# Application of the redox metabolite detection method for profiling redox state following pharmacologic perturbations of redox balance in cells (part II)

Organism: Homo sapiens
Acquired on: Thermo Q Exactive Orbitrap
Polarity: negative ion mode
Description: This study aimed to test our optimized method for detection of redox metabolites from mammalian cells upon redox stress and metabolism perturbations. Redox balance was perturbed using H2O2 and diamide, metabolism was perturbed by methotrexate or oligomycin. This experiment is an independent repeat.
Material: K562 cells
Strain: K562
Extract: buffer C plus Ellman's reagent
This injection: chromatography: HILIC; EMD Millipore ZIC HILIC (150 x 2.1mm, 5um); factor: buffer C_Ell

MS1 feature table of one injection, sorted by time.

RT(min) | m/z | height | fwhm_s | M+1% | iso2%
10.15 | 865.122 | 1.3e5 | 9 | - | -
10.15 | 403.054 | 1.2e5 | 7 | - | -
10.15 | 102.970 | 1.2e5 | 11 | - | -
10.15 | 98.025 | 1.1e5 | 17 | - | -
10.15 | 256.237 | 7.8e4 | 34 | - | -
10.15 | 606.141 | 7.3e4 | 11 | - | -
10.15 | 626.116 | 6.5e4 | 13 | - | -
10.15 | 524.081 | 6.1e4 | 6 | - | -
10.15 | 157.014 | 5.6e4 | 15 | - | -
10.17 | 259.023 | 3.7e5 | 13 | - | -
10.17 | 261.038 | 9.6e4 | 9 | - | -
10.19 | 232.011 | 8.9e5 | 14 | - | -
10.19 | 298.070 | 6.9e5 | 12 | - | -
10.19 | 143.108 | 5.8e5 | 54 | 11 | -
10.19 | 817.115 | 2.0e5 | 13 | - | -
10.19 | 186.953 | 1.8e5 | 19 | - | -
10.19 | 313.129 | 1.7e5 | 9 | - | -
10.19 | 755.081 | 1.5e5 | 15 | - | -
10.19 | 247.976 | 1.4e5 | 13 | - | -
10.19 | 484.075 | 1.2e5 | 12 | - | -
10.19 | 231.998 | 1.1e5 | 14 | - | -
10.19 | 377.034 | 1.0e5 | 13 | 24 | -
10.19 | 218.104 | 9.4e4 | 22 | - | -
10.19 | 563.070 | 8.1e4 | 12 | - | -
10.19 | 394.099 | 7.2e4 | 11 | - | -
10.19 | 294.050 | 6.7e4 | 10 | - | -
10.19 | 459.012 | 6.0e4 | 6 | - | -
10.22 | 73.030 | 8.2e5 | 17 | - | -
10.22 | 380.027 | 5.2e5 | 6 | 14 | -
10.22 | 202.072 | 2.0e5 | 17 | - | -
10.22 | 87.045 | 1.9e5 | 188 | - | -
10.22 | 494.048 | 1.4e5 | 9 | - | -
10.22 | 591.064 | 1.4e5 | 7 | - | -
10.22 | 243.099 | 1.2e5 | 9 | - | -
10.22 | 203.068 | 1.1e5 | 11 | - | -
10.22 | 111.020 | 1.0e5 | 15 | - | -
10.22 | 335.017 | 9.0e4 | 18 | - | -
10.22 | 290.088 | 8.6e4 | 10 | - | -
10.22 | 205.160 | 8.3e4 | 39 | - | -
10.22 | 193.036 | 7.7e4 | 13 | - | -
10.22 | 159.066 | 7.1e4 | 24 | - | -
10.22 | 151.521 | 7.0e4 | 11 | - | -
10.22 | 98.974 | 6.6e4 | 11 | - | -
10.22 | 341.005 | 5.8e4 | 9 | - | -
10.22 | 137.025 | 5.6e4 | 26 | - | -
10.26 | 377.014 | 5.2e5 | 10 | 12 | -
10.26 | 839.099 | 2.0e5 | 15 | 36 | -
10.26 | 248.957 | 1.6e5 | 9 | - | -
10.26 | 447.942 | 1.4e5 | 9 | - | -
10.26 | 465.066 | 1.1e5 | 10 | - | -
10.26 | 322.045 | 1.0e5 | 11 | - | -
10.26 | 155.108 | 6.1e4 | 39 | - | -
10.28 | 443.035 | 1.3e5 | 10 | - | -
10.28 | 673.056 | 5.6e4 | 11 | - | -
10.30 | 258.039 | 4.8e5 | 11 | 7 | -
10.30 | 628.059 | 4.4e5 | 12 | 21 | 7
10.30 | 112.988 | 2.2e5 | 9 | - | -
10.30 | 402.010 | 9.7e4 | 9 | - | -
10.30 | 789.145 | 9.4e4 | 17 | - | -
10.30 | 98.967 | 9.0e4 | 28 | - | -
10.30 | 564.964 | 8.5e4 | 11 | 28 | -
10.30 | 246.968 | 7.5e4 | 10 | - | -
10.30 | 190.973 | 6.6e4 | 6 | - | -
10.30 | 171.066 | 6.5e4 | 28 | - | -
10.30 | 398.956 | 6.5e4 | 9 | - | -
10.30 | 644.025 | 5.6e4 | 12 | - | -
10.32 | 260.024 | 3.7e5 | 14 | 16 | -
10.33 | 382.551 | 1.8e5 | 14 | - | -
10.33 | 386.067 | 1.3e5 | 16 | - | -
10.33 | 171.041 | 8.7e4 | 15 | - | -
10.33 | 432.559 | 8.3e4 | 8 | - | -
10.33 | 866.130 | 8.0e4 | 17 | - | -
10.33 | 175.032 | 7.5e4 | 9 | - | -
10.33 | 187.098 | 5.8e4 | 26 | - | -
10.35 | 399.011 | 8.7e4 | 10 | - | -
10.37 | 94.993 | 6.8e4 | 26 | - | -
10.37 | 143.035 | 6.2e4 | 26 | - | -
10.37 | 374.087 | 5.7e4 | 14 | - | -
10.40 | 253.050 | 6.7e5 | 11 | 8 | 3
10.40 | 105.019 | 3.5e5 | 56 | - | -
10.40 | 130.999 | 1.2e5 | 26 | - | -
10.40 | 233.078 | 1.1e5 | 14 | - | -
10.40 | 263.097 | 9.9e4 | 22 | - | -
10.40 | 229.083 | 7.7e4 | 11 | - | -
10.44 | 99.009 | 9.8e5 | 17 | - | -
10.44 | 421.040 | 8.6e5 | 12 | 11 | -
10.44 | 85.030 | 6.4e5 | 28 | 5 | -
10.44 | 419.069 | 5.5e5 | 17 | 16 | -
10.44 | 439.050 | 2.8e5 | 14 | 19 | -
10.44 | 239.017 | 2.7e5 | 12 | 12 | -
10.44 | 295.886 | 2.5e5 | 26 | - | -
10.44 | 489.994 | 2.4e5 | 21 | 16 | -
10.44 | 425.004 | 2.1e5 | 14 | - | -
10.44 | 297.883 | 1.8e5 | 29 | - | -
10.44 | 155.000 | 1.0e5 | 9 | - | -
10.44 | 197.996 | 9.5e4 | 20 | - | -
10.44 | 213.002 | 9.0e4 | 13 | - | -
10.44 | 295.071 | 8.1e4 | 11 | - | -
10.44 | 154.015 | 7.7e4 | 24 | - | -
10.44 | 443.014 | 6.9e4 | 22 | - | -
10.44 | 239.140 | 6.5e4 | 22 | - | -
10.44 | 321.047 | 5.9e4 | 12 | - | -
10.46 | 347.041 | 6.6e5 | 11 | 10 | -
10.46 | 511.963 | 9.2e4 | 19 | 39 | 9
10.46 | 405.045 | 7.5e4 | 15 | - | -
10.46 | 459.906 | 6.4e4 | 35 | - | -
10.48 | 231.028 | 3.3e5 | 11 | - | -
10.48 | 152.981 | 3.3e5 | 15 | - | -
10.48 | 213.982 | 2.9e5 | 106 | - | -
10.48 | 460.901 | 2.0e5 | 28 | - | -
10.48 | 166.996 | 1.2e5 | 13 | - | -
10.48 | 105.038 | 1.1e5 | 11 | - | -
10.48 | 197.977 | 1.1e5 | 17 | - | -
10.48 | 118.005 | 1.0e5 | 54 | - | -
10.48 | 281.028 | 9.3e4 | 11 | - | -
10.48 | 142.999 | 8.7e4 | 26 | - | -
10.48 | 380.048 | 8.4e4 | 12 | - | -
10.48 | 361.039 | 7.2e4 | 8 | - | -
10.48 | 504.010 | 7.2e4 | 11 | 7 | -
10.48 | 421.025 | 7.0e4 | 10 | - | -
10.48 | 100.040 | 6.4e4 | 39 | - | -
10.50 | 441.051 | 7.4e4 | 11 | - | -
10.51 | 405.030 | 1.8e5 | 11 | - | -
10.51 | 423.040 | 1.8e5 | 11 | - | -
10.51 | 228.997 | 1.6e5 | 9 | - | -
10.51 | 343.029 | 1.4e5 | 11 | 12 | -
10.51 | 399.043 | 7.9e4 | 9 | - | -
10.51 | 260.089 | 7.8e4 | 29 | - | -
10.51 | 266.088 | 6.6e4 | 13 | - | -
10.51 | 423.056 | 5.7e4 | 9 | - | -
10.51 | 156.943 | 5.6e4 | 13 | - | -
10.55 | 140.012 | 2.9e5 | 13 | - | -
10.55 | 437.035 | 2.6e5 | 10 | 11 | -
10.55 | 80.965 | 2.4e5 | 30 | - | -
10.57 | 409.044 | 6.4e5 | 5 | 12 | -
10.57 | 425.039 | 4.7e5 | 5 | 8 | -
10.57 | 391.033 | 3.4e5 | 7 | 14 | -
10.57 | 427.055 | 2.0e5 | 4 | 25 | -
10.57 | 408.048 | 1.5e5 | 4 | - | -
10.57 | 248.978 | 1.1e5 | 6 | - | -
10.57 | 310.979 | 1.1e5 | 9 | - | -
10.57 | 424.042 | 1.0e5 | 6 | - | -
10.57 | 440.999 | 9.0e4 | 12 | 23 | -
10.57 | 230.968 | 8.2e4 | 7 | - | -
10.57 | 326.974 | 6.8e4 | 4 | - | -
10.57 | 348.972 | 6.4e4 | 9 | - | -
10.57 | 426.058 | 6.1e4 | 4 | - | -
10.59 | 91.022 | 8.9e5 | 11 | - | -
10.59 | 407.028 | 5.2e5 | 5 | 15 | -
10.59 | 239.035 | 2.3e5 | 11 | - | -
10.59 | 423.023 | 2.0e5 | 4 | - | -
10.59 | 303.049 | 1.9e5 | 12 | - | -
10.59 | 453.994 | 1.8e5 | 6 | - | -
10.59 | 336.888 | 1.5e5 | 11 | - | -
10.59 | 278.948 | 1.5e5 | 8 | - | -
10.59 | 446.948 | 1.5e5 | 7 | - | -
10.59 | 406.032 | 1.4e5 | 5 | - | -
10.59 | 459.032 | 1.3e5 | 5 | - | -
10.59 | 74.991 | 1.1e5 | 65 | - | -
10.59 | 168.013 | 1.0e5 | 45 | - | -
10.59 | 520.964 | 9.5e4 | 4 | - | -
10.59 | 408.957 | 8.4e4 | 7 | - | -
10.59 | 399.011 | 8.2e4 | 5 | - | -
10.59 | 525.942 | 8.0e4 | 10 | - | -
10.59 | 390.037 | 7.7e4 | 22 | - | -
10.59 | 330.871 | 7.3e4 | 17 | - | -
10.59 | 330.953 | 6.3e4 | 6 | - | -
10.59 | 445.018 | 6.3e4 | 8 | - | -
10.59 | 422.027 | 6.0e4 | 6 | - | -
10.60 | 544.927 | 8.0e4 | 8 | - | -
10.60 | 489.043 | 7.0e4 | 7 | - | -
10.62 | 288.997 | 1.0e6 | 11 | 9 | -
10.62 | 105.019 | 7.1e5 | 13 | - | -
10.62 | 307.008 | 4.7e5 | 10 | - | -
10.62 | 308.005 | 2.0e5 | 11 | - | -
10.62 | 630.822 | 1.7e5 | 16 | - | -
10.62 | 405.983 | 1.7e5 | 10 | - | -
10.62 | 304.992 | 1.5e5 | 9 | - | -
10.62 | 228.028 | 1.4e5 | 20 | - | -
10.62 | 448.912 | 1.2e5 | 8 | - | -
10.62 | 96.960 | 1.1e5 | 9 | - | -
10.62 | 424.966 | 1.0e5 | 7 | - | -
10.62 | 177.092 | 9.1e4 | 39 | - | -
10.62 | 88.988 | 8.4e4 | 50 | - | -
10.62 | 519.205 | 7.4e4 | 15 | - | -
10.62 | 250.972 | 7.3e4 | 18 | - | -
10.62 | 409.960 | 6.9e4 | 9 | - | -
10.62 | 595.950 | 6.9e4 | 11 | - | -
10.62 | 601.033 | 6.6e4 | 10 | - | -
10.62 | 110.991 | 6.5e4 | 41 | - | -
10.62 | 316.910 | 6.5e4 | 17 | - | -
10.62 | 154.981 | 6.5e4 | 13 | - | -
10.62 | 427.965 | 6.5e4 | 8 | - | -
10.62 | 693.930 | 6.4e4 | 13 | - | -
10.62 | 137.987 | 6.2e4 | 11 | - | -
10.62 | 116.983 | 6.2e4 | 22 | - | -
10.62 | 185.082 | 6.1e4 | 33 | - | -
10.62 | 326.005 | 5.6e4 | 11 | - | -
10.64 | 343.949 | 6.2e5 | 10 | 6 | 5
10.66 | 143.108 | 5.6e5 | 69 | - | -
